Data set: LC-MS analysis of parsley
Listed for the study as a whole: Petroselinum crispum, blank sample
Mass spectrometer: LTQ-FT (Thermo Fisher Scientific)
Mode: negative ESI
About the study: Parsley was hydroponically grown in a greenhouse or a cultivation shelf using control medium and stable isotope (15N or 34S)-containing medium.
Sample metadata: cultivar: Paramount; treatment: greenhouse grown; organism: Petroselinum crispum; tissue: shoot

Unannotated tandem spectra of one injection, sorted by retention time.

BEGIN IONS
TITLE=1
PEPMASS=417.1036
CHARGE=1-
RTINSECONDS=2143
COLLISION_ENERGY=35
286.0389 423
285.0830 225
243.0935 265
242.0874 999
241.0620 682
178.9674 185
164.1226 165
153.0078 382
152.0368 628
151.0837 234
END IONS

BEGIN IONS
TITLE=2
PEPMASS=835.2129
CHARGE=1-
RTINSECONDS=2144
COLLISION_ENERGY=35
818.3912 41
817.4737 59
703.4385 208
639.3844 231
536.3011 67
471.2441 45
418.2048 444
417.2200 999
368.3517 46
343.0302 41
END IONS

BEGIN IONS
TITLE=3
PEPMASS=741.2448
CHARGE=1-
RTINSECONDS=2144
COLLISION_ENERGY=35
723.3074 54
722.4975 31
603.2084 724
579.2320 999
441.2055 143
419.0798 50
418.2908 62
417.2816 84
END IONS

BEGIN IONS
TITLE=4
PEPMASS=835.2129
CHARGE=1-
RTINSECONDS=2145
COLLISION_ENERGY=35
814.8363 215
716.6960 290
705.5099 364
704.6028 323
640.5842 999
536.4765 333
465.2799 237
461.2698 926
419.2880 313
268.7426 530
END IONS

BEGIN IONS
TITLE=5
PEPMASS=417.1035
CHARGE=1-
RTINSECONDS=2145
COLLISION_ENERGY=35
286.1312 427
285.1635 286
243.1440 330
242.0361 999
241.0969 730
164.1272 190
162.9837 197
153.0034 428
151.9633 658
151.1478 260
END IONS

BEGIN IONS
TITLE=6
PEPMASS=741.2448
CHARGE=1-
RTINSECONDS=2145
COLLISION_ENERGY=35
723.5214 39
693.4654 41
604.3364 525
603.7208 188
580.1878 999
579.1229 208
558.1553 59
486.4387 41
442.2547 163
441.1880 184
END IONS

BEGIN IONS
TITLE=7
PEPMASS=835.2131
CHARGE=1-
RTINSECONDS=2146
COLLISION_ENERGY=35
801.1042 293
793.1674 384
777.3044 400
733.5197 540
675.2895 413
640.7036 999
536.7679 518
521.1243 258
418.0696 912
417.1261 292
END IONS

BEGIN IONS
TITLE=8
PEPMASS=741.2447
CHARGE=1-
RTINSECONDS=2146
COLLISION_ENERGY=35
724.7306 97
698.0495 70
679.4641 112
604.0919 747
602.8972 254
580.2203 999
579.0817 320
442.1361 135
440.9950 225
390.2690 88
END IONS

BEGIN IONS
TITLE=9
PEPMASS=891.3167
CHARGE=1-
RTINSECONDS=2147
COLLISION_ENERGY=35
873.1945 233
847.3214 319
772.9720 209
759.3257 176
757.4733 160
473.6509 205
472.7739 999
470.8705 825
417.2275 448
341.1769 534
END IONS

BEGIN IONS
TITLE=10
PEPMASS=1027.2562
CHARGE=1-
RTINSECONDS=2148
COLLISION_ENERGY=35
851.5691 159
720.4661 324
670.1393 999
END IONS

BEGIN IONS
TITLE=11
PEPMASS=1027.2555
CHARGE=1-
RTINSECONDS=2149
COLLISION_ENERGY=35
1009.2878 626
983.1718 335
722.1080 999
END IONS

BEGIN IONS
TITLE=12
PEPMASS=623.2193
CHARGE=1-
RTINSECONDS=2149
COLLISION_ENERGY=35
605.7755 443
532.4922 410
509.3981 266
506.2280 287
486.3770 999
434.2762 242
354.3369 273
300.1216 350
299.2038 293
283.1462 261
END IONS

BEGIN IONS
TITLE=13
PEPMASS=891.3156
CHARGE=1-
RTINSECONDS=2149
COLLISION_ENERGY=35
873.1368 494
847.2680 630
759.2181 319
729.4372 211
677.1827 220
473.1087 991
472.1600 709
471.1537 999
454.9305 304
439.3138 485
END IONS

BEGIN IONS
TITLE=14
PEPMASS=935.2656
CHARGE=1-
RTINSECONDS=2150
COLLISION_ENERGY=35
917.1517 999
848.6308 232
693.2853 488
634.4437 460
617.0289 518
540.2836 833
269.1967 431
END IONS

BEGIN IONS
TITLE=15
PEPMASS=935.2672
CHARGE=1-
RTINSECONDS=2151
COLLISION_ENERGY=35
917.4230 474
759.0711 999
320.1939 714
END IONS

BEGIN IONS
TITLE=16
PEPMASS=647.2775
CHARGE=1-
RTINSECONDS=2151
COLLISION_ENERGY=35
629.3138 137
617.2203 148
603.5299 258
587.2696 96
527.1935 464
523.0884 137
509.1964 999
485.2302 157
443.0696 270
337.1093 323
END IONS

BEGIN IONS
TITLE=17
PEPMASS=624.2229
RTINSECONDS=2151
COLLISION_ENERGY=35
615.3801 558
606.1085 629
578.3688 803
492.1766 610
486.2184 999
461.1615 373
433.4053 522
328.0064 493
313.2009 404
300.2765 713
END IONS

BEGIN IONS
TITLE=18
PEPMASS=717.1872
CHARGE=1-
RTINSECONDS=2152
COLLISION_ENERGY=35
701.3177 999
683.1656 391
591.1399 237
557.2850 909
513.0029 297
503.4570 227
395.2844 194
251.0777 467
243.1013 186
215.2052 279
END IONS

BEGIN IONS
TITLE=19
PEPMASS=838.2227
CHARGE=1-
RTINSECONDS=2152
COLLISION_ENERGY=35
819.9445 387
816.0576 326
794.0406 440
705.5546 999
675.0485 450
656.6872 634
630.6181 237
575.4445 226
558.0359 226
470.4213 454
END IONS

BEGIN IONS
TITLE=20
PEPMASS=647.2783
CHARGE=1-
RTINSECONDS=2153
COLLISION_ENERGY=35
629.2963 90
603.0750 60
560.5037 53
549.3704 88
527.0876 46
509.2490 999
445.2652 62
443.1412 53
417.2740 49
337.1971 42
END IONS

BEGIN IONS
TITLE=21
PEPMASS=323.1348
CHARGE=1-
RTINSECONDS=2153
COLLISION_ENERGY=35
179.0437 322
161.0235 273
144.0456 340
143.0458 619
131.9723 245
119.9533 416
118.9965 999
113.9784 205
112.9922 682
100.9544 703
END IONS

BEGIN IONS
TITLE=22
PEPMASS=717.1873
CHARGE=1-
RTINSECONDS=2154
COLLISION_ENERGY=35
701.3295 978
700.4678 544
675.3865 423
591.0121 347
557.2018 999
437.4362 361
269.2286 222
251.1195 257
233.1447 172
220.9870 174
END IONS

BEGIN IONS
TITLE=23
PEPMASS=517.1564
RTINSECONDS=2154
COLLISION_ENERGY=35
499.0379 999
487.1446 147
481.1441 113
473.1209 427
471.0674 148
431.1899 84
413.1973 260
355.1628 217
337.1816 191
193.0079 66
END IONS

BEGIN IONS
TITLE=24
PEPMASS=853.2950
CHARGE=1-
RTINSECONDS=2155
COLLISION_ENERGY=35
835.4343 654
834.8035 240
833.2712 283
769.3643 999
763.2872 305
751.2247 419
724.3586 257
691.0649 787
553.1757 762
523.2962 295
END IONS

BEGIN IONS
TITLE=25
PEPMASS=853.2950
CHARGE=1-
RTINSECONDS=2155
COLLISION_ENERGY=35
835.3057 532
812.6860 170
769.1115 999
763.4780 191
681.2123 187
620.8716 173
553.3593 308
546.1909 213
537.2840 480
508.1492 149
END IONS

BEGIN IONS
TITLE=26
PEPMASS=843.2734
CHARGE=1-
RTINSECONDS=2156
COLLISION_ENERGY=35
825.3849 925
824.3107 999
812.5864 119
799.1218 251
782.5201 95
771.1500 112
532.3898 230
531.4217 297
505.3113 365
347.0339 112
END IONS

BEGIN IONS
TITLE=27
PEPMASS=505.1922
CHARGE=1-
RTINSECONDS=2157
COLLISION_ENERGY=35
487.3178 980
473.2262 216
459.1594 207
445.2017 547
429.0910 239
399.2230 999
343.1315 325
337.0974 197
174.9398 292
167.0734 296
END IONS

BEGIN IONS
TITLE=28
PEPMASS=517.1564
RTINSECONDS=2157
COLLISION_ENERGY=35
499.1262 999
487.0490 139
481.0822 74
473.2148 459
471.0886 70
431.2075 77
413.2095 210
355.1625 141
337.1469 96
193.0181 51
END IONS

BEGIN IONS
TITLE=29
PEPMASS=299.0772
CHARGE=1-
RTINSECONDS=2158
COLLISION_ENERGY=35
284.1743 36
136.9564 999
END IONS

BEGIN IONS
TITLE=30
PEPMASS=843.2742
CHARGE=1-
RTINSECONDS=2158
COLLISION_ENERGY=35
825.2896 849
824.3621 999
799.2767 408
797.1143 184
777.1957 106
556.9443 173
532.1371 137
505.4102 247
417.0635 127
323.2009 113
END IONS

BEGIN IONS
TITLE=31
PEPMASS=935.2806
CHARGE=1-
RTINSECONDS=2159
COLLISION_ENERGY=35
917.1401 999
773.2767 293
759.2980 498
685.5477 411
620.2874 207
471.0496 242
END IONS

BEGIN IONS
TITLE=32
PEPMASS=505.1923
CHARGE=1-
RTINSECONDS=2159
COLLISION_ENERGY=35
487.1794 999
473.1510 384
459.2281 189
445.2939 661
429.2165 234
417.1523 225
399.1311 962
343.1562 196
174.9646 245
167.1106 269
END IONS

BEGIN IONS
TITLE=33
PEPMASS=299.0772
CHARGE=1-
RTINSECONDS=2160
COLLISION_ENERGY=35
284.1640 590
137.0095 999
END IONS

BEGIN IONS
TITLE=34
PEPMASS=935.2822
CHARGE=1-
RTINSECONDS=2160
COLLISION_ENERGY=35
891.1471 430
855.7303 955
707.6553 486
470.3132 999
END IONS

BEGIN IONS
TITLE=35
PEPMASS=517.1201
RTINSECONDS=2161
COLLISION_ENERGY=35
499.1155 999
487.1693 144
481.0095 88
473.2111 514
471.0637 115
431.2698 74
413.2454 334
355.1844 77
337.1001 61
END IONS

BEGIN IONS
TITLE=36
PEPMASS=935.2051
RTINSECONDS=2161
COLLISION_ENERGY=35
834.2616 999
771.0444 853
417.2818 762
END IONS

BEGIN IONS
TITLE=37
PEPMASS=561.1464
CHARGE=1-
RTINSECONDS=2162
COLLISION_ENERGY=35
517.2402 999
END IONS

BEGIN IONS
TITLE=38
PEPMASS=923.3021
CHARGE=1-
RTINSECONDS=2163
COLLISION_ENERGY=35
905.2184 999
END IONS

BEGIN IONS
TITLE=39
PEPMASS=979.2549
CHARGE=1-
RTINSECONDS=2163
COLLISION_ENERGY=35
889.0949 999
887.2609 780
560.3589 540
417.3782 641
END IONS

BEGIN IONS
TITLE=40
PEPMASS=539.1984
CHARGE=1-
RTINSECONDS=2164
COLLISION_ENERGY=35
377.1270 999
363.2416 55
317.1282 151
287.0941 47
257.2060 41
215.1061 198
END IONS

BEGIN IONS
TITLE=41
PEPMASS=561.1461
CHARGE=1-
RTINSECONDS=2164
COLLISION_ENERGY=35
517.1688 999
END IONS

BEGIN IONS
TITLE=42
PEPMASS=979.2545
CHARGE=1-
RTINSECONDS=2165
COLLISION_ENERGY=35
960.8426 254
936.0419 482
803.2210 999
738.5375 156
472.1445 207
370.1174 608
341.3867 485
END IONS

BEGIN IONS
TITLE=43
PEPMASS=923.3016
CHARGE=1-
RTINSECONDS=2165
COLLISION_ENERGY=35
893.4911 300
876.9882 533
639.2852 632
459.3517 999
END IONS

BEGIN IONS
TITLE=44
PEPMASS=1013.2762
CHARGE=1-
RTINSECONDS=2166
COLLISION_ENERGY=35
964.7662 265
922.7434 612
862.4495 999
413.2661 717
END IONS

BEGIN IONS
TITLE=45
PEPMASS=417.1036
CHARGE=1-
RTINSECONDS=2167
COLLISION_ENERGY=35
399.1968 112
285.1231 417
267.1073 82
241.1703 999
219.0101 79
179.1053 163
177.0326 81
163.1100 190
151.9706 456
151.0406 192
END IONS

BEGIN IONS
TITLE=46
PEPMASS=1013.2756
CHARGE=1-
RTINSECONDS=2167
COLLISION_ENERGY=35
982.4836 436
856.3812 408
833.0133 245
824.3787 259
817.0653 999
711.2818 328
594.5090 300
450.9383 272
END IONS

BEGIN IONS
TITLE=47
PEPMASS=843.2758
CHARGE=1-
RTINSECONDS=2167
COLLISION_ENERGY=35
826.2527 652
800.8564 600
799.7812 999
668.4179 348
636.4380 494
505.4698 525
443.0309 375
439.0283 397
426.1091 463
417.4551 439
END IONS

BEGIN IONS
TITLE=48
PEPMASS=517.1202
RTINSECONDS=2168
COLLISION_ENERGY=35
499.1096 991
487.1201 103
481.0554 155
473.2451 999
471.0810 95
457.1037 136
431.1413 94
413.1293 560
337.0934 62
281.0620 72
END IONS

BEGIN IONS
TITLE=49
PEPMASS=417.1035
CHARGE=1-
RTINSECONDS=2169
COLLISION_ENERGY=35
399.1854 127
285.1259 420
267.1436 127
241.0360 999
219.0498 83
179.0684 170
177.0756 86
163.0110 197
152.0259 502
151.0550 181
END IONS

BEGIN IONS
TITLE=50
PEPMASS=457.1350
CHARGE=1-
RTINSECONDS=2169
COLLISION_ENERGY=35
293.1082 134
233.1146 84
163.0715 999
END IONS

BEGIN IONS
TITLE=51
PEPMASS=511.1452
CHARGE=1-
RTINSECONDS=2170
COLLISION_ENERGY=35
493.1827 36
467.1099 65
465.3371 999
464.7072 79
463.1744 57
379.2469 32
END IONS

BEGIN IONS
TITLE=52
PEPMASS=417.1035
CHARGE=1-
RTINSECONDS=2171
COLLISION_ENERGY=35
399.1398 93
285.1008 432
267.1725 119
242.0636 150
241.0453 999
179.0249 179
163.0528 214
153.0014 119
151.9826 499
151.1086 233
END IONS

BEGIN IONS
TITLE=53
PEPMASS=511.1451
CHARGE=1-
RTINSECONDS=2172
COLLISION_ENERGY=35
493.3199 62
492.3199 34
467.1816 64
465.2421 999
463.2333 32
348.9550 36
END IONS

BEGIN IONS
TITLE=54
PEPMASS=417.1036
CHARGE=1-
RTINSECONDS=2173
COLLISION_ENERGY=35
399.1637 100
285.0786 443
267.1544 112
242.0667 170
241.0586 999
178.9984 171
163.0267 206
153.0148 130
151.9575 516
150.9900 207
END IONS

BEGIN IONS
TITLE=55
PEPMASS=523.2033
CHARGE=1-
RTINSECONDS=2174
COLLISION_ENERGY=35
505.2980 55
477.1932 999
425.2767 54
361.1607 100
343.2421 52
END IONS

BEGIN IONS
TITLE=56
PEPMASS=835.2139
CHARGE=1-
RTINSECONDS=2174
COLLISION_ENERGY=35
817.2903 420
791.3526 660
789.2622 251
747.1874 329
737.2492 288
703.5062 605
673.3553 427
625.3519 999
619.1648 253
457.2426 554
END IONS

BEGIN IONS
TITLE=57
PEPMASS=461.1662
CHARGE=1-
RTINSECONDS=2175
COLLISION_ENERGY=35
415.0549 999
299.1222 47
179.0324 586
164.0597 32
END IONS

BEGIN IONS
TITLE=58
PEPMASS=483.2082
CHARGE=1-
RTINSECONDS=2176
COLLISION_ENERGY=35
465.2951 98
439.2720 31
437.2915 999
423.2816 52
351.3264 152
321.1959 44
307.2712 61
END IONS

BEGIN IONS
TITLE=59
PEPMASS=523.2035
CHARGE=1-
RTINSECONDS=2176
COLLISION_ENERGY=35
505.4829 32
504.8287 49
477.2670 999
361.2128 108
343.2100 38
END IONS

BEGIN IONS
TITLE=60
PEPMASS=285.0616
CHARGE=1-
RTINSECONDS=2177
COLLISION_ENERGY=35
152.9373 999
END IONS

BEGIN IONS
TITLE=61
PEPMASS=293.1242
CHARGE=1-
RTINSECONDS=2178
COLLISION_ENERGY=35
173.0983 67
130.9403 999
119.0475 41
112.9948 62
101.0317 49
END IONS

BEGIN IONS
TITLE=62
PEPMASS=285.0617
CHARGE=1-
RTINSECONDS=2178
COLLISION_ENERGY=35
152.9506 999
END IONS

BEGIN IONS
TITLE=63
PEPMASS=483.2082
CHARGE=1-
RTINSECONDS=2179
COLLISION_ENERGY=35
465.3506 100
437.2193 999
423.2328 84
351.3169 263
321.1541 31
307.2469 86
175.0047 34
END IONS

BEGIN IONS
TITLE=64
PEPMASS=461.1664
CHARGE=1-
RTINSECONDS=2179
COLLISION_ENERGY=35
415.0249 999
313.1855 34
299.0798 115
298.1477 65
179.0412 594
END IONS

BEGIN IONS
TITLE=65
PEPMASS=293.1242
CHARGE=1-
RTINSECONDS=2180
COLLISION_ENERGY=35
173.0223 49
130.9647 999
118.9549 49
113.0413 60
100.9838 52
END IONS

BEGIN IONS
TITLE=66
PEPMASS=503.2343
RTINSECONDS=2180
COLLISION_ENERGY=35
485.2765 186
467.3843 41
465.0424 47
459.2295 70
457.2649 999
443.0378 68
417.2326 46
383.2104 57
341.1027 60
323.2896 57
END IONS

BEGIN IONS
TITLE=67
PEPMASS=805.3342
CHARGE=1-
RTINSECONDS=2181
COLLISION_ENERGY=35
787.4855 311
786.5630 91
761.1602 165
740.7286 91
673.1332 100
657.0694 93
643.2650 96
629.2933 148
511.1372 999
467.4209 98
END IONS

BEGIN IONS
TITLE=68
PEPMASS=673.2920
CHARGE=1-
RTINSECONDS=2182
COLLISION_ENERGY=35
575.2480 999
553.0676 65
473.3282 34
455.1566 81
293.1663 641
END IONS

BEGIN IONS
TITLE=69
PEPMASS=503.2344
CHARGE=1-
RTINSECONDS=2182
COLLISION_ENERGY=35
485.3241 86
461.2837 32
459.2303 50
457.2394 999
443.2054 54
323.2314 43
END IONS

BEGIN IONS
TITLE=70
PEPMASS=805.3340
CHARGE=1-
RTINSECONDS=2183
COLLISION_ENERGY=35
787.5080 104
761.1208 130
627.3322 110
580.1846 181
511.1290 999
510.1061 118
482.8677 96
458.4334 82
425.0597 95
294.3188 107
END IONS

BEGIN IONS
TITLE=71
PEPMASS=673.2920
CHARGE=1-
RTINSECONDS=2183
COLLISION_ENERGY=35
656.0588 33
576.2772 999
575.5783 49
554.1502 37
553.0506 30
456.2495 84
362.3786 30
294.1108 32
END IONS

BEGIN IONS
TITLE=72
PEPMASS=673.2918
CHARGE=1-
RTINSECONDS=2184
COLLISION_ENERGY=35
656.2451 34
630.1647 37
576.1465 999
554.2872 64
553.4295 36
456.1219 41
END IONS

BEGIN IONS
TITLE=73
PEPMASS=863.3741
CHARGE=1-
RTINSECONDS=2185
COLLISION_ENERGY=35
845.2297 828
833.6070 467
819.1329 999
773.4005 223
732.9166 316
602.3834 605
505.1445 400
495.5245 297
482.9614 358
330.9845 242
END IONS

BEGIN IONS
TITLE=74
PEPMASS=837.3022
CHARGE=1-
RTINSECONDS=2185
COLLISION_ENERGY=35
819.2789 657
815.2626 520
801.3741 500
793.5297 278
792.8599 525
687.0585 478
556.5926 488
543.2883 427
505.0446 999
456.3701 291
END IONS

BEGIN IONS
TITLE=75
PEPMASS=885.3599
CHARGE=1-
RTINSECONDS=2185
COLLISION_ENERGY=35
867.8238 173
840.8646 185
710.8102 178
708.9875 288
621.0873 208
611.8149 999
590.2444 163
581.0549 520
517.2769 243
505.2190 791
END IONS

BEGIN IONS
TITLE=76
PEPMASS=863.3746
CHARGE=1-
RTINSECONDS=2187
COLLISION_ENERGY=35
845.3265 999
827.5429 685
819.1663 343
801.6837 274
777.5908 398
747.7180 626
687.3657 430
483.3947 746
482.2307 563
439.2388 305
END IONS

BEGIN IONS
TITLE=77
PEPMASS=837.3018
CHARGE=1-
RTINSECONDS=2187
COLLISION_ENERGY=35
801.3594 295
751.1534 143
675.2518 154
542.9896 165
505.2066 999
479.4875 423
469.5259 186
464.1588 134
340.8893 206
293.2070 213
END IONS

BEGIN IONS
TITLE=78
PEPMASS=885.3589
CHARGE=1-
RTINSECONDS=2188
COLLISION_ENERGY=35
865.7227 588
853.6307 989
849.3824 314
841.0129 961
765.6011 325
709.2955 631
659.0806 314
580.5674 288
505.2615 999
303.9312 296
END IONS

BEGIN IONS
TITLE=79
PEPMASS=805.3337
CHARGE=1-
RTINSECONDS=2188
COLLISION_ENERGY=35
787.8922 424
762.2706 999
746.1660 263
593.8415 444
570.3282 292
512.1224 534
511.3016 436
397.0794 170
395.0496 325
317.9941 249
END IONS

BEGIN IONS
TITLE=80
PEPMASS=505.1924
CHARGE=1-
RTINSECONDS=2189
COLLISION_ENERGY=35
487.2884 391
469.2649 92
459.3177 999
458.0093 194
445.3556 294
337.1444 100
235.0056 108
193.0367 167
175.0977 96
173.1521 72
END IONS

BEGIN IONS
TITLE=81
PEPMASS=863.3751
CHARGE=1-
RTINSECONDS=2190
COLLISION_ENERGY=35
846.2133 301
820.6228 483
778.9362 329
778.2935 999
774.4169 391
756.2303 437
738.3958 301
733.5755 319
601.6018 266
484.0625 454
END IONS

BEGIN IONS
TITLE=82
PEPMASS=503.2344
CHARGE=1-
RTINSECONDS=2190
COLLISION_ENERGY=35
487.2874 203
486.2726 169
470.6574 75
458.2251 999
457.2907 192
445.4666 46
428.2450 67
416.2634 48
313.9855 52
300.0068 69
END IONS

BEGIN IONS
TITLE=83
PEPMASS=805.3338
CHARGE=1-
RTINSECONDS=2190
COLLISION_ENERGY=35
788.3137 962
770.9257 974
762.2662 540
745.7814 999
674.0637 587
644.3575 537
565.7265 440
512.1027 712
486.3886 434
272.1294 487
END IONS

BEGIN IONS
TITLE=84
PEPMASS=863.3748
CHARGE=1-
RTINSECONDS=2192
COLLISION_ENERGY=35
845.8944 128
816.3223 107
801.1276 465
778.2364 999
766.5816 205
756.0471 196
615.9026 129
581.2456 126
482.7217 141
352.6812 192
END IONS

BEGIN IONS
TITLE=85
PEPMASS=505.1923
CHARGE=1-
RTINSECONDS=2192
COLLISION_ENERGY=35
487.1420 287
469.2864 54
461.0908 61
459.1559 999
445.1737 234
399.1918 40
337.0662 72
235.1007 80
193.0868 114
175.0146 105
END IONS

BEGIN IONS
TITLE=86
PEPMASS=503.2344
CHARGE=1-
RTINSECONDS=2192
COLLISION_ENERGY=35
487.0561 125
486.2892 221
460.3321 96
459.3190 72
458.2995 999
444.0832 126
396.4220 107
386.0112 83
342.1724 64
300.1643 59
END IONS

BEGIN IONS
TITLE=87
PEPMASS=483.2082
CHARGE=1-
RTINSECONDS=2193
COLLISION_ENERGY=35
466.3602 999
465.4511 252
424.1911 514
423.0821 202
404.2344 278
366.2547 219
352.3405 519
351.1710 356
308.2923 661
307.2484 476
END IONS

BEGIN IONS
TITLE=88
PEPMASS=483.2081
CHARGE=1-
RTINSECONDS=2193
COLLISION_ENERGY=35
466.3136 999
465.2834 351
424.2987 818
423.3019 323
352.2072 436
351.2606 382
308.2430 813
307.1666 906
174.9724 368
161.0534 302
END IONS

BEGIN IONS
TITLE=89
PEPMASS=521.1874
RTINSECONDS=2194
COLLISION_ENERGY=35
503.2039 999
477.0849 260
475.0910 443
461.0350 301
405.1622 414
345.0559 914
343.2321 149
183.2074 559
175.0617 258
156.9800 280
END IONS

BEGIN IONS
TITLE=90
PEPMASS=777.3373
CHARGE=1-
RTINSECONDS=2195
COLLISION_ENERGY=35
759.2855 340
733.3847 108
646.2802 188
601.1862 223
512.4570 86
483.1264 133
461.0775 167
358.9752 75
299.0890 102
293.1265 999
END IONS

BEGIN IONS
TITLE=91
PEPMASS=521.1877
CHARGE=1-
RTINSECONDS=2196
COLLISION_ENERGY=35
503.1805 912
475.0889 292
461.2603 330
405.2360 304
345.2421 999
315.0168 260
183.1192 723
175.0553 246
160.9973 257
157.0179 257
END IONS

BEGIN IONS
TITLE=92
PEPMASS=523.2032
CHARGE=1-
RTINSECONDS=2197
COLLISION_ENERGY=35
507.3526 73
479.3195 999
478.5739 59
363.2798 48
END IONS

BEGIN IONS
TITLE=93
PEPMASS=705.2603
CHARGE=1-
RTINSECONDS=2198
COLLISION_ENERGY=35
379.2109 86
325.1340 999
END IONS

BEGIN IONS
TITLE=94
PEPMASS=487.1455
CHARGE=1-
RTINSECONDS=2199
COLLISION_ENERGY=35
445.2474 183
443.1244 465
427.0996 363
397.1606 208
367.1558 84
325.0594 121
323.0598 999
263.0592 59
163.0278 449
160.9650 103
END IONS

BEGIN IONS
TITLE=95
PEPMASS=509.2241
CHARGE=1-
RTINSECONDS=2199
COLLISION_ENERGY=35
491.2446 183
463.1968 999
449.1663 131
425.1160 34
411.3154 47
373.1656 45
361.2269 39
347.2814 41
333.2559 96
175.0167 37
END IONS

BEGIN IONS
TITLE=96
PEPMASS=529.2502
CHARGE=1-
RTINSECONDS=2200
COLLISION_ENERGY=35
511.3483 80
483.3278 999
431.3258 40
END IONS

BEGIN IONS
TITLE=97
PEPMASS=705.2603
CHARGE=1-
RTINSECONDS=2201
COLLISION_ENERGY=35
379.2318 125
325.2014 999
END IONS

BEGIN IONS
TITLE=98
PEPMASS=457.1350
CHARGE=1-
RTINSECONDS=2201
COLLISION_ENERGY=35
325.1940 205
307.1123 33
281.1418 35
205.0511 115
162.9989 999
161.1458 52
END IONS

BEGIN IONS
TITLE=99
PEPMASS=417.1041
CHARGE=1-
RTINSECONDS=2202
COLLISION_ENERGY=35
399.1657 154
285.2199 656
267.1362 95
241.0305 999
179.0168 182
177.0624 127
163.0215 218
153.0414 104
151.9870 520
150.9427 263
END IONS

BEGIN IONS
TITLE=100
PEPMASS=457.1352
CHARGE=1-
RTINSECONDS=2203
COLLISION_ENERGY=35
325.1899 177
281.1482 31
205.1105 117
163.0371 999
161.0684 40
END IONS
